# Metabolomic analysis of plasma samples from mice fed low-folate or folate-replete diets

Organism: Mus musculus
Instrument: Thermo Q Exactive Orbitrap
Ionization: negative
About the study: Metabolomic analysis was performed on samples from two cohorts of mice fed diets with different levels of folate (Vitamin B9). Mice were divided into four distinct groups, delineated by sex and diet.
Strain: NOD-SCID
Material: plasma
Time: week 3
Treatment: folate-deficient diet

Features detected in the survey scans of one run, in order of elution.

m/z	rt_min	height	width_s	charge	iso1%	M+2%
260.998	8.48	1.1e5	12	-	-	-
238.937	8.48	9.5e4	7	-	-	-
986.578	8.48	7.9e4	9	-	-	-
224.980	8.48	7.7e4	8	-	-	-
220.777	8.48	7.7e4	8	-	-	-
807.108	8.48	7.1e4	21	-	-	-
264.727	8.48	6.3e4	8	-	-	-
302.683	8.48	6.0e4	6	-	-	-
270.928	8.48	5.6e4	8	-	-	-
307.048	8.48	5.5e4	7	-	-	-
346.119	8.48	5.5e4	5	-	-	-
304.681	8.48	5.2e4	7	-	-	-
255.736	8.48	4.7e4	5	-	-	-
212.786	8.50	2.9e5	9	-	-	-
214.996	8.50	2.1e5	7	-	-	-
192.989	8.50	1.8e5	8	-	-	-
142.918	8.50	1.5e5	11	-	-	-
173.829	8.50	1.3e5	12	-	-	-
140.920	8.50	1.1e5	12	-	-	-
216.955	8.50	1.0e5	8	-	-	-
214.957	8.50	1.0e5	7	-	-	-
262.996	8.50	9.4e4	12	-	-	-
807.292	8.50	9.3e4	18	-	-	-
236.939	8.50	8.3e4	6	-	-	-
216.993	8.50	7.8e4	7	-	-	-
194.986	8.50	6.9e4	6	-	-	-
408.840	8.50	4.7e4	8	-	-	-
217.780	8.50	4.3e4	6	-	-	-
332.860	8.52	3.6e5	9	1	11	9
197.808	8.52	3.5e5	12	-	-	-
330.862	8.52	2.8e5	12	1	20	-
195.811	8.52	2.6e5	13	-	-	-
218.779	8.52	2.4e5	11	-	-	-
344.147	8.52	2.3e5	11	-	-	-
236.963	8.52	1.9e5	11	-	-	-
199.805	8.52	1.7e5	12	-	-	-
135.025	8.52	1.1e5	11	-	-	-
255.882	8.52	8.9e4	13	-	-	-
194.997	8.52	6.9e4	11	-	-	-
807.565	8.52	5.3e4	12	-	-	-
304.708	8.52	4.3e4	13	-	-	-
314.849	8.52	4.1e4	12	-	-	-
189.041	8.52	3.9e4	8	-	-	-
182.825	8.54	1.8e5	8	-	-	-
99.009	8.54	1.7e5	13	-	-	-
238.961	8.54	1.7e5	12	-	-	-
219.046	8.54	1.2e5	12	-	-	-
253.884	8.54	8.4e4	8	-	-	-
243.099	8.54	7.9e4	7	-	-	-
246.099	8.54	7.1e4	8	-	-	-
966.355	8.54	7.1e4	7	-	-	-
195.011	8.54	6.9e4	13	-	-	-
290.991	8.54	6.8e4	9	-	-	-
290.007	8.54	6.3e4	13	-	-	-
292.087	8.54	5.1e4	7	-	-	-
273.110	8.54	4.7e4	7	-	-	-
145.015	8.54	4.1e4	9	-	-	-
217.049	8.56	3.2e5	12	-	-	-
174.829	8.56	3.0e5	12	-	-	-
173.010	8.56	2.5e5	11	-	-	-
114.031	8.56	2.3e5	15	-	-	-
142.999	8.56	2.1e5	12	-	-	-
193.014	8.56	1.9e5	12	-	-	-
239.116	8.56	1.5e5	12	-	-	-
177.041	8.56	1.3e5	21	-	-	-
232.083	8.56	1.3e5	9	-	-	-
136.892	8.56	1.1e5	30	-	-	-
111.009	8.56	1.1e5	14	-	-	-
149.046	8.56	1.0e5	18	-	-	-
292.005	8.56	1.0e5	8	-	-	-
986.691	8.56	9.7e4	11	-	-	-
184.823	8.56	9.1e4	8	-	-	-
376.867	8.56	8.1e4	7	-	-	-
180.827	8.56	7.9e4	9	-	-	-
374.870	8.56	7.2e4	7	-	-	-
288.993	8.56	6.9e4	11	-	-	-
417.181	8.56	6.6e4	14	-	-	-
887.721	8.56	6.2e4	21	-	-	-
648.146	8.56	5.9e4	15	-	-	-
201.803	8.56	5.4e4	9	-	-	-
204.031	8.56	5.0e4	13	-	-	-
256.880	8.56	4.8e4	14	-	-	-
264.758	8.56	4.7e4	12	-	-	-
135.895	8.56	3.9e4	15	-	-	-
138.876	8.58	3.7e5	11	-	-	-
268.902	8.58	1.9e5	12	-	-	-
176.827	8.58	1.2e5	11	-	-	-
262.094	8.58	1.1e5	9	-	-	-
226.013	8.58	5.9e4	9	-	-	-
203.093	8.58	5.3e4	7	-	-	-
356.859	8.58	5.3e4	5	-	-	-
336.961	8.58	5.2e4	9	-	-	-
358.857	8.58	4.8e4	7	-	-	-
112.988	8.58	4.7e4	12	-	-	-
338.958	8.58	4.3e4	7	-	-	-
329.153	8.58	4.2e4	7	-	-	-
294.994	8.58	3.9e4	8	-	-	-
209.935	8.60	3.4e5	9	-	-	-
136.878	8.60	3.4e5	12	-	-	-
140.873	8.60	1.1e5	14	-	-	-
285.046	8.60	1.1e5	11	-	-	-
270.899	8.60	9.5e4	15	-	-	-
987.027	8.60	6.8e4	11	-	-	-
277.932	8.60	4.8e4	7	-	-	-
336.899	8.62	3.1e5	8	1	24	12
276.932	8.62	2.5e5	11	-	-	-
311.913	8.62	2.1e5	9	-	-	-
211.932	8.62	1.6e5	8	-	-	-
329.924	8.62	1.6e5	9	-	-	-
150.887	8.62	1.3e5	20	-	-	-
212.929	8.62	8.4e4	9	-	-	-
335.903	8.62	8.4e4	8	-	-	-
247.041	8.62	7.7e4	11	-	-	-
275.936	8.62	6.9e4	11	-	-	-
301.084	8.62	5.5e4	12	-	-	-
154.869	8.62	4.5e4	14	-	-	-
442.932	8.62	4.3e4	6	-	-	-
198.089	8.64	2.7e5	12	-	-	-
287.912	8.64	1.8e5	14	-	-	-
362.957	8.64	1.8e5	7	1	40	93
257.925	8.64	1.5e5	9	-	-	-
268.801	8.64	1.4e5	17	-	-	-
306.014	8.64	9.8e4	20	-	-	-
259.921	8.64	9.3e4	11	-	-	-
269.015	8.64	8.3e4	7	-	-	-
266.804	8.64	8.2e4	13	-	-	-
363.972	8.64	8.0e4	15	-	-	-
172.073	8.64	7.5e4	14	-	-	-
991.132	8.64	5.9e4	9	-	-	-
361.961	8.64	5.6e4	6	-	-	-
166.045	8.64	5.6e4	22	-	-	-
216.810	8.64	4.8e4	9	-	-	-
891.419	8.64	4.7e4	9	-	-	-
440.934	8.64	4.4e4	6	-	-	-
159.845	8.64	4.1e4	11	-	-	-
272.796	8.64	4.0e4	8	-	-	-
198.955	8.66	3.1e5	12	-	-	-
233.925	8.66	2.0e5	14	1	21	-
549.057	8.66	1.5e5	14	-	-	-
464.982	8.66	1.3e5	6	1	25	-
71.014	8.66	1.2e5	13	-	-	-
129.893	8.66	1.2e5	11	-	-	-
292.892	8.66	1.1e5	12	-	-	-
197.958	8.66	1.1e5	9	-	-	-
320.093	8.66	8.9e4	11	-	-	-
289.909	8.66	7.9e4	12	-	-	-
991.023	8.66	7.8e4	7	-	-	-
361.975	8.66	7.7e4	11	-	-	-
387.005	8.66	7.6e4	8	-	-	-
548.060	8.66	7.6e4	12	-	-	-
446.971	8.66	6.6e4	6	-	-	-
463.985	8.66	6.4e4	5	-	-	-
368.994	8.66	6.4e4	6	-	-	-
252.942	8.66	6.3e4	11	-	-	-
419.934	8.66	5.7e4	16	-	-	-
290.907	8.66	5.2e4	12	-	-	-
500.958	8.66	5.0e4	5	-	-	-
284.775	8.66	4.7e4	12	-	-	-
145.062	8.66	4.7e4	9	-	-	-
161.843	8.66	4.5e4	12	-	-	-
438.985	8.68	2.6e5	12	1	28	-
234.922	8.68	1.6e5	13	-	-	-
406.903	8.68	1.2e5	9	-	-	-
396.985	8.68	1.2e5	11	-	-	-
148.864	8.68	8.4e4	13	-	-	-
437.989	8.68	8.2e4	8	-	-	-
420.975	8.68	6.2e4	6	-	-	-
516.962	8.68	4.9e4	7	-	-	-
210.940	8.68	4.0e4	14	-	-	-
146.867	8.70	2.5e5	13	-	-	-
96.922	8.70	2.1e5	13	-	-	-
304.017	8.70	1.1e5	22	-	-	-
223.009	8.70	9.1e4	9	-	-	-
310.903	8.70	9.0e4	13	-	-	-
792.537	8.70	5.2e4	13	-	-	-
306.077	8.70	4.8e4	16	-	-	-
386.008	8.70	4.3e4	7	-	-	-
507.057	8.72	4.8e5	12	1	34	39
130.051	8.72	4.8e5	10	-	-	-
470.084	8.72	4.2e5	12	-	-	-
144.870	8.72	2.6e5	13	-	-	-
189.089	8.72	2.5e5	7	-	-	-
265.020	8.72	1.7e5	10	-	-	-
364.890	8.72	1.3e5	13	-	-	-
323.001	8.72	8.3e4	8	-	-	-
284.126	8.72	8.0e4	7	-	-	-
264.024	8.72	7.1e4	7	-	-	-
469.087	8.72	6.8e4	8	-	-	-
370.988	8.72	6.4e4	7	-	-	-
165.072	8.72	6.2e4	12	-	-	-
221.012	8.72	5.0e4	9	-	-	-
198.061	8.72	4.2e4	7	-	-	-
290.089	8.74	2.1e5	12	-	-	-
206.104	8.74	1.5e5	8	-	-	-
108.902	8.74	1.1e5	17	-	-	-
346.892	8.74	1.0e5	8	-	-	-
134.884	8.74	8.5e4	9	-	-	-
110.899	8.74	8.1e4	17	-	-	-
171.078	8.74	5.7e4	8	-	-	-
214.952	8.76	2.4e5	16	-	-	-
506.060	8.76	2.3e5	10	-	-	-
286.070	8.76	1.1e5	7	-	-	-
254.101	8.76	8.8e4	8	-	-	-
326.066	8.76	8.2e4	10	-	-	-
384.973	8.76	7.7e4	16	-	-	-
110.025	8.76	6.9e4	46	-	-	-
112.999	8.76	5.9e4	14	-	-	-
308.052	8.76	4.2e4	7	-	-	-
117.020	8.78	2.7e5	15	-	-	-
285.115	8.78	2.4e5	9	-	-	-
275.054	8.78	2.0e5	15	-	-	-
105.019	8.78	1.9e5	13	-	-	-
116.035	8.78	1.7e5	15	-	-	-
233.044	8.78	1.6e5	12	-	-	-
236.078	8.78	1.1e5	10	-	-	-
236.115	8.78	9.7e4	9	-	-	-
102.020	8.78	9.7e4	9	-	-	-
187.098	8.78	7.6e4	15	-	-	-
210.843	8.78	7.1e4	16	-	-	-
402.087	8.78	6.6e4	6	-	-	-
185.082	8.78	5.6e4	6	-	-	-
269.213	8.78	5.0e4	12	-	-	-
308.099	8.80	5.0e5	9	1	13	-
403.083	8.80	3.7e5	9	1	24	28
217.019	8.80	3.5e5	12	-	-	-
379.070	8.80	2.5e5	18	-	-	-
88.004	8.80	1.8e5	14	-	-	-
142.051	8.80	1.6e5	14	-	-	-
468.154	8.80	1.6e5	12	-	-	-
129.056	8.80	1.5e5	17	-	-	-
152.884	8.80	1.4e5	20	-	-	-
211.974	8.80	1.3e5	8	-	-	-
216.946	8.80	1.2e5	13	-	-	-
217.114	8.80	1.1e5	7	-	-	-
137.025	8.80	1.0e5	12	-	-	-
303.234	8.80	9.6e4	15	-	-	-
217.118	8.80	8.3e4	8	-	-	-
438.144	8.80	8.0e4	15	-	-	-
202.073	8.80	7.6e4	15	-	-	-
218.040	8.80	6.4e4	8	-	-	-
136.033	8.80	5.4e4	6	-	-	-
191.020	8.82	5.0e5	20	-	-	-
171.832	8.82	4.9e5	7	-	-	-
134.895	8.82	3.9e5	27	-	-	-
138.860	8.82	1.8e5	6	-	-	-
78.919	8.82	1.7e5	8	-	-	-
157.051	8.82	1.4e5	16	-	-	-
483.023	8.82	1.2e5	10	-	-	-
152.872	8.82	9.9e4	8	-	-	-
424.068	8.82	9.7e4	27	-	-	-
213.972	8.82	9.3e4	8	-	-	-
185.013	8.82	7.3e4	7	-	-	-
378.074	8.82	6.4e4	22	-	-	-
94.982	8.82	6.3e4	7	-	-	-
106.041	8.82	6.2e4	15	-	-	-
257.034	8.82	4.5e4	19	-	-	-
164.036	8.82	4.0e4	10	-	-	-
123.062	8.83	4.8e5	5	-	-	-
425.065	8.83	3.3e5	13	-	-	-
258.983	8.83	2.9e5	9	-	-	-
162.839	8.83	2.6e5	13	-	-	-
159.067	8.83	1.4e5	15	-	-	-
427.062	8.83	1.3e5	8	-	-	-
164.837	8.83	8.8e4	15	-	-	-
91.029	8.83	5.4e4	32	-	-	-
146.046	8.83	4.6e4	14	-	-	-
80.965	8.85	3.3e5	123	-	-	-
260.981	8.85	3.2e5	9	-	-	-
160.842	8.85	2.5e5	9	-	-	-
311.111	8.85	6.5e4	8	-	-	-
220.808	8.85	6.0e4	23	-	-	-
306.101	8.87	5.0e5	9	-	-	-
195.811	8.87	3.4e5	14	-	-	-
199.805	8.87	2.5e5	12	-	-	-
253.218	8.87	8.9e4	25	-	-	-
342.112	8.87	7.6e4	10	-	-	-
577.139	8.87	4.7e4	21	-	-	-
197.808	8.89	4.8e5	13	-	-	-
294.070	8.89	2.5e5	13	-	-	-
322.083	8.89	2.1e5	14	-	-	-
74.025	8.89	1.8e5	12	-	-	-
129.056	8.89	1.4e5	81	-	-	-
214.019	8.89	9.2e4	12	-	-	-
176.010	8.89	8.0e4	9	-	-	-
350.032	8.89	7.4e4	8	-	-	-
178.034	8.89	5.4e4	10	-	-	-
154.088	8.89	5.0e4	12	-	-	-
113.061	8.89	4.5e4	80	-	-	-
212.021	8.91	3.0e5	20	-	-	-
136.052	8.91	1.0e5	13	-	-	-
818.559	8.91	8.0e4	30	-	-	-
367.293	8.91	5.5e4	29	-	-	-
298.115	8.93	4.8e5	9	-	-	-
162.071	8.93	2.8e5	14	-	-	-
155.060	8.93	1.9e5	9	-	-	-
137.036	8.93	1.8e5	16	-	-	-
125.900	8.93	1.8e5	9	-	-	-
328.117	8.93	1.6e5	12	-	-	-
226.049	8.93	1.1e5	13	-	-	-
271.103	8.93	8.0e4	9	-	-	-
82.954	8.93	6.6e4	15	-	-	-
303.125	8.93	6.2e4	13	-	-	-
256.096	8.95	4.2e5	10	-	-	-
197.023	8.95	3.7e5	10	-	-	-
334.127	8.95	2.5e5	12	-	-	-
110.073	8.95	1.3e5	13	-	-	-
166.039	8.95	1.2e5	8	-	-	-
343.138	8.95	1.2e5	13	-	-	-
411.166	8.95	7.9e4	9	-	-	-
168.036	8.95	5.9e4	7	-	-	-
554.213	8.95	5.3e4	7	-	-	-
261.150	8.95	4.7e4	13	-	-	-
387.166	8.97	2.4e5	8	-	-	-
370.114	8.97	1.2e5	21	-	-	-
162.077	8.97	1.2e5	14	-	-	-
154.056	8.97	9.4e4	9	-	-	-
161.010	8.97	8.2e4	21	-	-	-
152.996	8.97	8.0e4	10	-	-	-
436.160	8.97	7.5e4	7	-	-	-
393.103	8.97	7.1e4	17	-	-	-
331.114	8.97	6.7e4	16	-	-	-
633.179	8.97	6.6e4	31	-	-	-
158.127	8.97	6.3e4	91	-	-	-
91.778	8.97	6.3e4	34	-	-	-
118.041	8.97	5.3e4	22	-	-	-
144.046	8.97	4.6e4	44	-	-	-
188.021	8.99	3.8e5	14	-	-	-
112.052	8.99	1.6e5	15	-	-	-
190.018	8.99	1.5e5	12	-	-	-
299.025	8.99	9.0e4	7	-	-	-
205.036	8.99	7.9e4	9	-	-	-
316.125	8.99	6.2e4	10	-	-	-
148.044	8.99	4.7e4	9	-	-	-
215.093	8.99	4.1e4	7	-	-	-
205.072	8.99	4.1e4	15	-	-	-
283.114	9.01	2.8e5	9	-	-	-
341.151	9.01	1.5e5	10	-	-	-
177.041	9.01	1.5e5	16	-	-	-
367.137	9.01	8.8e4	19	-	-	-
367.069	9.01	6.6e4	22	-	-	-
141.092	9.01	5.8e4	45	-	-	-
186.115	9.01	4.4e4	12	-	-	-
439.150	9.03	4.7e5	12	1	22	-
316.116	9.03	2.5e5	13	-	-	-
385.117	9.03	1.7e5	32	-	-	-
288.121	9.03	1.0e5	10	-	-	-
224.066	9.03	9.4e4	15	-	-	-
520.158	9.03	6.9e4	7	-	-	-
533.154	9.03	6.9e4	14	-	-	-
392.106	9.03	4.9e4	8	-	-	-
127.040	9.03	4.5e4	15	-	-	-
340.126	9.03	4.3e4	14	-	-	-
92.048	9.05	4.0e5	9	-	-	-
352.094	9.05	3.7e5	9	-	-	-
310.115	9.05	1.8e5	8	-	-	-
212.066	9.05	1.3e5	14	-	-	-
217.041	9.05	1.2e5	21	-	-	-
221.033	9.05	1.1e5	21	-	-	-
118.981	9.05	1.1e5	6	-	-	-
223.029	9.05	9.1e4	31	-	-	-
152.044	9.05	9.0e4	20	-	-	-
268.104	9.05	6.4e4	12	-	-	-
183.103	9.05	4.3e4	16	-	-	-
215.044	9.07	4.2e5	15	-	-	-
196.073	9.07	1.0e5	12	-	-	-
427.074	9.07	8.6e4	23	-	-	-
215.812	9.07	6.0e4	15	-	-	-
187.042	9.07	5.9e4	15	-	-	-
245.115	9.07	5.4e4	14	-	-	-
557.162	9.07	5.1e4	6	-	-	-
131.055	9.07	4.2e4	15	-	-	-
122.025	9.07	4.1e4	14	-	-	-
125.900	9.08	2.3e5	7	-	-	-
275.000	9.08	2.0e5	38	-	-	-
83.014	9.08	1.9e5	14	-	-	-
218.811	9.08	9.8e4	13	-	-	-
218.807	9.08	7.3e4	14	-	-	-
219.809	9.08	5.5e4	10	-	-	-
284.268	9.08	5.5e4	121	-	-	-
209.935	9.08	4.2e4	12	-	-	-
256.990	9.08	4.1e4	12	-	-	-
294.013	9.10	9.5e4	8	-	-	-
125.018	9.10	9.5e4	14	-	-	-
216.810	9.10	9.4e4	19	-	-	-
257.034	9.10	7.3e4	14	-	-	-
553.164	9.10	5.5e4	17	-	-	-
426.066	9.10	4.7e4	10	-	-	-
164.836	9.10	4.1e4	8	-	-	-
217.019	9.12	1.8e5	14	-	-	-
220.808	9.12	1.0e5	14	-	-	-
341.896	9.12	5.4e4	8	-	-	-
187.098	9.12	4.1e4	9	-	-	-
167.837	9.14	6.8e4	7	-	-	-
235.041	9.14	4.7e4	8	-	-	-
174.829	9.16	3.1e5	12	-	-	-
149.046	9.16	2.5e5	17	-	-	-
176.045	9.16	2.3e5	17	-	-	-
215.047	9.16	2.0e5	14	-	-	-
239.023	9.16	1.9e5	13	-	-	-
72.993	9.16	1.4e5	16	-	-	-
